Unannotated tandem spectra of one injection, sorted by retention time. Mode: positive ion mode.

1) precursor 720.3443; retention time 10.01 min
strong (>30%): 155.0727
medium (5-30%): 87.0453 89.0610 101.0610 133.0880 241.1118 259.1209 579.5433
weak (<5%): 109.1030 115.0760 241.0864 281.1043 345.1573 393.9098

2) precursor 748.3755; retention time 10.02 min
strong (>30%): 89.0608 133.0878
medium (5-30%): 85.1022 87.0452 177.1149 591.3671
weak (<5%): 117.0920 131.0723 155.0716 221.1418

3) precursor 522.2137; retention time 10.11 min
strong (>30%): 215.9570 271.9834
medium (5-30%): 195.0679 209.0836 213.9412 228.9410 269.9680 306.9883 321.0037 335.0190 461.1598
weak (<5%): 181.0523 253.9724 522.2122

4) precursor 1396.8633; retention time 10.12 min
strong (>30%): 325.2737 448.2820 466.2921
medium (5-30%): 270.1456 294.2808 405.2407

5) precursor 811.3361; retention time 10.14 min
strong (>30%): 281.1027 367.1404 381.1562 410.2925 424.2719 453.1783 467.1934 811.3438
medium (5-30%): 130.0508 148.0615 195.0642 295.1179 402.2902 553.2319

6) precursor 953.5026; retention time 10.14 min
strong (>30%): 953.5062
medium (5-30%): 124.0983 145.1672 380.4668 452.0477 519.9018

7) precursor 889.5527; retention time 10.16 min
strong (>30%): 445.2345 488.2763
medium (5-30%): 325.2746 427.2247 487.2327 627.3016
weak (<5%): 120.9658 424.2707

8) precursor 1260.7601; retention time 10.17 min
strong (>30%): 458.2050 859.4827 860.4852
medium (5-30%): 131.9952 157.9740 159.9900 202.0005 245.9906 368.2093 414.2164 456.1891 459.2079 629.2587 630.2610

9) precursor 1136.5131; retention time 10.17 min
strong (>30%): 155.0703
medium (5-30%): 241.1077 259.1182 327.1454 345.1556 431.1940
weak (<5%): 517.2311

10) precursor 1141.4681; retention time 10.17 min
strong (>30%): 281.1003 367.1370 1141.4653
medium (5-30%): 195.0629 453.1740 539.2106 625.2474 711.2838 797.3196 883.3569 969.3926 1055.4279

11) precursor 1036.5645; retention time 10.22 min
strong (>30%): 357.1764
medium (5-30%): 120.0804 260.1237
weak (<5%): 242.1137 308.2595 339.1667

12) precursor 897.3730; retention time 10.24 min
strong (>30%): 195.0629 281.1013 282.1053 367.1372 368.1406 381.1506 453.1752 454.1774 468.1942 539.2111 540.2084 626.2520
medium (5-30%): 295.1169 812.3347

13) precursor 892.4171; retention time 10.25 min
strong (>30%): 155.0702
medium (5-30%): 241.1068 259.1169 313.2737 345.1553
weak (<5%): 169.1223 327.1439 454.2905

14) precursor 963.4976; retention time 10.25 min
strong (>30%): 271.9829 313.2739 510.2122 511.2147
medium (5-30%): 215.9565 272.9852 314.2773 351.9491 364.9329 590.1783 591.1810 842.3933 885.4349 960.3577

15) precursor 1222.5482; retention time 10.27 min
strong (>30%): 155.0704
medium (5-30%): 241.1074 259.1172 327.1452 345.1561 352.7313 431.1983 561.6668
weak (<5%): 147.8777 166.8241

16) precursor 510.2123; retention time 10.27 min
strong (>30%): 215.9567 271.9829
medium (5-30%): 155.0103 213.9410 228.9410 230.9364 253.9724 269.9676 369.2997 510.2117
weak (<5%): 89.0595 95.0854

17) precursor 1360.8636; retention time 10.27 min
strong (>30%): 313.2752 436.2843 454.2946
medium (5-30%): 217.1057 393.2442 706.6359 1145.8750
weak (<5%): 282.2792 418.6776 872.9730

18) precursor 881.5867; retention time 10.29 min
strong (>30%): 313.2737
medium (5-30%): 393.2411 436.2823 454.2928
weak (<5%): 155.0098 282.2802

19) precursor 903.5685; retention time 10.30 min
strong (>30%): 433.2377 476.2795
medium (5-30%): 313.2769 415.2270 476.3419 504.5910 670.2651
weak (<5%): 115.1048

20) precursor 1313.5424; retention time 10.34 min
strong (>30%): 281.1010 1313.5415
medium (5-30%): 195.0628 367.1380 453.1741 539.2095 573.5289 625.2441 711.2847 797.3234 883.3641 1061.7092 1144.1378 1224.2705

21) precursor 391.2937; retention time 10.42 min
strong (>30%): 137.0684 391.2934
medium (5-30%): 179.0791
weak (<5%): 149.0235

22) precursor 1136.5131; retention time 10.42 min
strong (>30%): 155.0714
medium (5-30%): 130.1106 185.0701 209.9695 241.1091 259.1186 345.1563 431.1912 707.0307

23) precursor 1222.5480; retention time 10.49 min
strong (>30%): 155.0703
medium (5-30%): 241.1078 259.1181 327.1440 345.1553 431.1933 517.2286
weak (<5%): 173.0814 413.1814 499.2197 1222.5338

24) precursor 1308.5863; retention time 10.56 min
strong (>30%): 155.0713
medium (5-30%): 241.1097 273.9542 327.1469 345.1577 413.1841 431.1959

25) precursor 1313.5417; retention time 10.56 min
strong (>30%): 1313.5431
medium (5-30%): 143.9305 281.1018 297.1748 351.3018 367.1378 453.1752 539.2127 569.4917 711.2862 797.3127 969.3866 1227.5214
weak (<5%): 157.1222

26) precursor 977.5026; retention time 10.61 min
strong (>30%): 825.4488 977.4988
medium (5-30%): 314.1097 738.4178 869.4770 933.4738
weak (<5%): 371.1331

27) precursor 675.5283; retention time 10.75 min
strong (>30%): 137.0689 675.5322
medium (5-30%): 89.0598 363.2641 391.2963 561.4529
weak (<5%): 133.0862 345.2531 346.2375 373.2846

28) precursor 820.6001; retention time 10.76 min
strong (>30%): 89.0593 133.0856 635.3846
medium (5-30%): 131.0699 177.1119 221.1383 820.5987
weak (<5%): 117.0907 175.0962 309.1909

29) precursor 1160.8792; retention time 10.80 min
strong (>30%): 115.0861 667.5607
medium (5-30%): 351.3002 352.2839 369.3111 377.3166
weak (<5%): 116.0702 333.2897 395.3272

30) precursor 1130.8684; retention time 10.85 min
strong (>30%): 115.0862 637.5502
medium (5-30%): 323.2689 341.2794 351.3003 369.3109 619.5403
weak (<5%): 116.0702 333.2896 352.2838

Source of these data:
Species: Burkholderia
Acquired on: Orbitrap ID-X
Preparation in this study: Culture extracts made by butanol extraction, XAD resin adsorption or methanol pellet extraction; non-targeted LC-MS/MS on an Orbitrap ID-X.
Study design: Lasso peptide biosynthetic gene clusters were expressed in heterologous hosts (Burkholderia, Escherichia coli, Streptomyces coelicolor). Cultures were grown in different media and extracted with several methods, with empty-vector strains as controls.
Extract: methanol pellet extraction
Method: Orbitrap ID-X LC-MS/MS
Medium: M20
Project: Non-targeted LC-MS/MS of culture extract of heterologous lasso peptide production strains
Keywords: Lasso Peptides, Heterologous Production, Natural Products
